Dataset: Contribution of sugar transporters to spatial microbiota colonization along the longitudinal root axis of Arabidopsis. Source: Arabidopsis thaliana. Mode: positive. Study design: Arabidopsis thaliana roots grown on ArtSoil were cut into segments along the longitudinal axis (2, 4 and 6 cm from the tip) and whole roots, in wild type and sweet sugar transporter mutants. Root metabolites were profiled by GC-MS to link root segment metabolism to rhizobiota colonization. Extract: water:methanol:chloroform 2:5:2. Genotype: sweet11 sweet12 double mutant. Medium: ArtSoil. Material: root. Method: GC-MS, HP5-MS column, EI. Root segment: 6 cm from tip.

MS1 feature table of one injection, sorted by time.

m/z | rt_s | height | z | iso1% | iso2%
218.0 | 615 | 1.9e3 | 1 | 24 | -
217.0 | 616 | 1.1e3 | - | - | -
228.0 | 616 | 2.9e3 | 1 | 20 | -
175.1 | 617 | 1.7e3 | - | - | -
174.1 | 617 | 6.0e3 | - | - | -
248.1 | 617 | 5.4e3 | - | - | -
249.0 | 617 | 1.8e3 | - | - | -
86.0 | 617 | 1.6e3 | - | - | -
290.1 | 618 | 1.8e3 | - | - | -
220.9 | 618 | 1.2e3 | - | - | -
113.0 | 619 | 1.4e3 | - | - | -
257.0 | 619 | 1.8e3 | - | - | -
111.0 | 619 | 9.2e2 | - | - | -
185.1 | 620 | 1.9e3 | - | - | -
129.1 | 620 | 2.6e3 | - | - | -
201.0 | 620 | 1.3e3 | - | - | -
182.0 | 622 | 1.1e3 | - | - | -
192.9 | 622 | 8.8e2 | - | - | -
350.1 | 622 | 1.4e3 | 1 | 35 | -
66.8 | 622 | 9.3e2 | - | - | -
142.0 | 622 | 1.3e3 | - | - | -
185.1 | 623 | 1.5e3 | - | - | -
70.1 | 623 | 3.0e3 | - | - | -
129.1 | 623 | 2.7e3 | - | - | -
144.0 | 624 | 9.2e2 | - | - | -
201.0 | 624 | 9.8e2 | - | - | -
199.0 | 626 | 1.3e3 | - | - | -
257.0 | 626 | 4.3e3 | - | - | -
283.1 | 627 | 1.4e3 | - | - | -
142.1 | 627 | 3.3e3 | - | - | -
352.1 | 627 | 1.0e3 | - | - | -
258.0 | 628 | 1.6e3 | - | - | -
157.0 | 628 | 1.2e3 | - | - | -
155.0 | 628 | 1.1e3 | - | - | -
68.0 | 628 | 1.0e3 | - | - | -
191.0 | 629 | 1.6e3 | - | - | -
297.1 | 629 | 9.9e2 | - | - | -
228.0 | 629 | 3.0e3 | - | - | -
314.0 | 629 | 9.4e2 | 1 | 30 | -
301.0 | 629 | 1.3e3 | - | - | -
